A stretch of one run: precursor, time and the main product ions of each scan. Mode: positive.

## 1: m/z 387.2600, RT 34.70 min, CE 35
171.042 = 22
189.078 = 64
199.012 = 89
225.013 = 4
270.155 = 100
341.254 = 10
369.191 = 38
377.806 = 18

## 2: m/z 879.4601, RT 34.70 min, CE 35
342.220 = 3
518.327 = 5
536.342 = 100
675.400 = 6
762.493 = 11
843.480 = 7
861.531 = 24

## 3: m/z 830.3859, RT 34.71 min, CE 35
314.284 = 24
370.152 = 5
443.341 = 13
481.316 = 5
482.299 = 14
498.268 = 6
499.285 = 39
500.225 = 15
517.266 = 91
547.400 = 5
566.208 = 10
614.358 = 10
615.454 = 12
642.405 = 14
658.331 = 5
678.410 = 24
685.259 = 7
695.318 = 72
696.414 = 62
698.163 = 10
701.359 = 20
702.258 = 6
713.377 = 89
716.453 = 14
722.718 = 40
731.049 = 24
731.838 = 9
757.294 = 14
763.574 = 14
764.501 = 6
768.504 = 5
794.414 = 28
795.420 = 26
811.488 = 20
812.462 = 100
813.459 = 35

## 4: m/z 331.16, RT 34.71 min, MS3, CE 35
155.060 = 6
159.053 = 15
177.033 = 5
234.154 = 5
242.156 = 17
313.200 = 100

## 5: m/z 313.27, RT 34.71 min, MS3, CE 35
131.000 = 5
159.041 = 100
216.115 = 9
295.285 = 8

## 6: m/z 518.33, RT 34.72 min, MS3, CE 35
242.071 = 13
249.073 = 30
277.138 = 100
345.264 = 24
390.148 = 89
405.308 = 46
473.121 = 7
490.316 = 14
500.359 = 12
501.285 = 10

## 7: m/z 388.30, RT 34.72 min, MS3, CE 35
147.083 = 8
225.142 = 8
242.094 = 100
274.939 = 3
370.245 = 5
371.283 = 5

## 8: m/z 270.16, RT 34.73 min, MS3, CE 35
171.140 = 5
198.993 = 100
225.054 = 35

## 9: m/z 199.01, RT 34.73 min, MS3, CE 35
171.062 = 100

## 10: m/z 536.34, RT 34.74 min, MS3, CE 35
207.224 = 3
225.071 = 32
235.059 = 3
276.117 = 5
289.204 = 3
324.177 = 100
332.151 = 8
342.262 = 88
350.305 = 5
352.251 = 4
383.454 = 4
389.258 = 5
419.206 = 23
421.293 = 19
437.274 = 18
439.265 = 24
449.377 = 21
518.343 = 99

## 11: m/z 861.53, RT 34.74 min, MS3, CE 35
324.243 = 12
518.401 = 60
536.340 = 35
617.597 = 5
635.572 = 4
639.163 = 7
657.405 = 9
744.341 = 4
762.514 = 5
771.558 = 3
817.386 = 9
825.593 = 20
843.508 = 100

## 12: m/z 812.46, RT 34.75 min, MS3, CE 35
237.083 = 16
271.933 = 6
367.289 = 13
390.300 = 12
394.948 = 9
420.272 = 11
471.294 = 32
499.317 = 55
524.702 = 11
543.266 = 12
552.445 = 10
563.294 = 7
564.244 = 7
585.312 = 9
608.221 = 12
617.331 = 7
618.538 = 11
630.365 = 11
632.393 = 7
633.971 = 29
639.212 = 8
663.411 = 12
667.168 = 9
677.447 = 30
678.320 = 45
680.201 = 17
684.307 = 45
695.480 = 100
714.208 = 14
753.529 = 7
767.630 = 44
776.847 = 36
777.617 = 20
784.672 = 8
794.482 = 98
795.622 = 42

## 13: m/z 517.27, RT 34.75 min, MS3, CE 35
198.146 = 3
273.266 = 4
359.165 = 5
369.957 = 6
385.244 = 4
388.055 = 13
403.185 = 6
455.178 = 5
481.134 = 9
482.299 = 4
489.327 = 3
499.217 = 100
500.250 = 39

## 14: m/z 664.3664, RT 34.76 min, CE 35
240.108 = 3
241.173 = 3
242.187 = 14
249.197 = 6
257.150 = 15
258.183 = 12
275.118 = 26
277.087 = 35
345.192 = 6
371.289 = 4
388.255 = 36
390.177 = 25
405.295 = 11
407.316 = 4
490.275 = 7
518.255 = 100
530.462 = 3
551.217 = 3
628.594 = 3
629.376 = 3
645.378 = 10
646.339 = 26
647.311 = 24

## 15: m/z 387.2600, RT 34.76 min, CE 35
142.966 = 4
171.044 = 23
189.085 = 70
199.033 = 96
225.016 = 4
227.012 = 5
270.094 = 100
272.745 = 3
288.251 = 3
312.008 = 4
341.251 = 8
369.143 = 33
377.806 = 26

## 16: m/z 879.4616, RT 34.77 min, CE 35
324.213 = 3
342.192 = 4
518.368 = 5
536.355 = 100
675.434 = 5
762.445 = 9
843.635 = 7
861.448 = 24

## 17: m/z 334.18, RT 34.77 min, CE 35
187.075 = 36
217.127 = 21
245.028 = 100
316.135 = 9

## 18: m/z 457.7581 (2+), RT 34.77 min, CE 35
251.159 = 6
332.390 = 31
358.773 = 100
439.208 = 4
448.451 = 6
663.454 = 17
664.516 = 5
716.483 = 12

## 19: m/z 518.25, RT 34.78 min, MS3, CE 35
242.084 = 20
249.112 = 19
277.145 = 100
345.228 = 9
355.268 = 4
390.249 = 72
405.151 = 24
490.333 = 18
500.303 = 10
501.405 = 11

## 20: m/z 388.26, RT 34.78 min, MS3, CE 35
129.842 = 3
147.119 = 10
225.086 = 16
242.123 = 100
275.157 = 6
371.327 = 15

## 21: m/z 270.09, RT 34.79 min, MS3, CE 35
170.971 = 5
199.081 = 100
225.046 = 36

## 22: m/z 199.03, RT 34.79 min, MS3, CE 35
171.017 = 100

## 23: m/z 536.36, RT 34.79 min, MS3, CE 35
205.116 = 3
225.070 = 24
276.234 = 9
314.342 = 5
324.296 = 84
332.260 = 6
342.197 = 100
350.269 = 5
389.298 = 3
401.307 = 4
419.395 = 15
421.342 = 11
437.331 = 19
439.324 = 18
449.225 = 11
500.280 = 5
518.410 = 78

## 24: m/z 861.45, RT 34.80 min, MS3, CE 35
324.248 = 21
419.354 = 5
500.183 = 3
518.464 = 80
536.410 = 60
639.391 = 4
657.514 = 5
716.635 = 7
726.395 = 7
744.506 = 7
799.310 = 7
815.509 = 3
817.418 = 3
825.510 = 11
843.408 = 100

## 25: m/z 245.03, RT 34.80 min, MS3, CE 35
217.051 = 100

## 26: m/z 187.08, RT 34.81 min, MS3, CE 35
69.921 = 100
169.055 = 6

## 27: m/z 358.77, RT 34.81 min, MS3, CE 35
285.368 = 11
294.241 = 13
310.222 = 100
349.867 = 10

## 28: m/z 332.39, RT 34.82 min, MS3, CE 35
233.144 = 68
234.164 = 5
254.120 = 6
261.072 = 100
262.301 = 6
266.786 = 4
302.965 = 6

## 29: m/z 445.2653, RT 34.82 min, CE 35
183.153 = 4
199.048 = 6
201.113 = 77
219.009 = 92
226.995 = 33
233.231 = 4
260.097 = 5
298.094 = 5
327.114 = 7
328.199 = 3
332.218 = 7
356.161 = 100
392.304 = 6
395.291 = 25
396.001 = 9
426.179 = 5
427.263 = 19
436.501 = 7

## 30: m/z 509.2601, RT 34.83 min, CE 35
213.118 = 9
231.121 = 35
233.207 = 4
249.134 = 31
261.166 = 21
390.151 = 73
490.695 = 13
491.306 = 100
499.821 = 6

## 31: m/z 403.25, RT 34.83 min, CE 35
184.985 = 14
201.121 = 6
219.072 = 55
253.046 = 18
254.045 = 6
255.216 = 7
256.234 = 5
283.224 = 15
284.139 = 12
298.174 = 86
358.273 = 3
384.343 = 5
385.344 = 100
394.177 = 37

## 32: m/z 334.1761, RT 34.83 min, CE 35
187.093 = 38
217.133 = 24
245.003 = 100
316.143 = 8

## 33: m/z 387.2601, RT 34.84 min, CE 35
143.103 = 3
171.053 = 28
189.057 = 82
199.052 = 86
212.976 = 3
227.083 = 15
267.282 = 4
270.093 = 100
274.225 = 8
298.307 = 3
312.046 = 8
324.105 = 4
341.229 = 15
343.312 = 4
344.351 = 5
345.680 = 5
353.275 = 5
365.346 = 3
369.163 = 46
370.090 = 3
376.156 = 5
378.071 = 29
380.746 = 4

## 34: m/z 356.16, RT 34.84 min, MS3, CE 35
199.145 = 22
227.079 = 100
243.224 = 5
327.968 = 13

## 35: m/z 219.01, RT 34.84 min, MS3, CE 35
201.053 = 100

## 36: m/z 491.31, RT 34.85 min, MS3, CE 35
213.109 = 100
231.096 = 46
233.052 = 29
261.109 = 60
344.211 = 3
354.327 = 7
372.331 = 27
390.238 = 89
429.417 = 3
456.387 = 3
463.191 = 6
473.195 = 43

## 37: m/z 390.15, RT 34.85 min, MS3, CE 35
233.208 = 35
261.124 = 100
277.271 = 3
362.377 = 6
372.305 = 6

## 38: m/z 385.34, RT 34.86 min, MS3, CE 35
201.022 = 100
272.021 = 5
297.328 = 3
298.055 = 5
314.286 = 9
324.297 = 9
339.324 = 7
350.335 = 4
357.194 = 4
367.311 = 64
368.207 = 8

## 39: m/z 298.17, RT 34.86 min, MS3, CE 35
157.021 = 3
185.054 = 95
253.140 = 100

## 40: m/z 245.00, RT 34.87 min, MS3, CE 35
217.030 = 100

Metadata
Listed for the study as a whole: food metagenome, blank sample
MS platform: LTQ-FT (Thermo Fisher Scientific)
Sample: organism: food metagenome; food: Natto
Project: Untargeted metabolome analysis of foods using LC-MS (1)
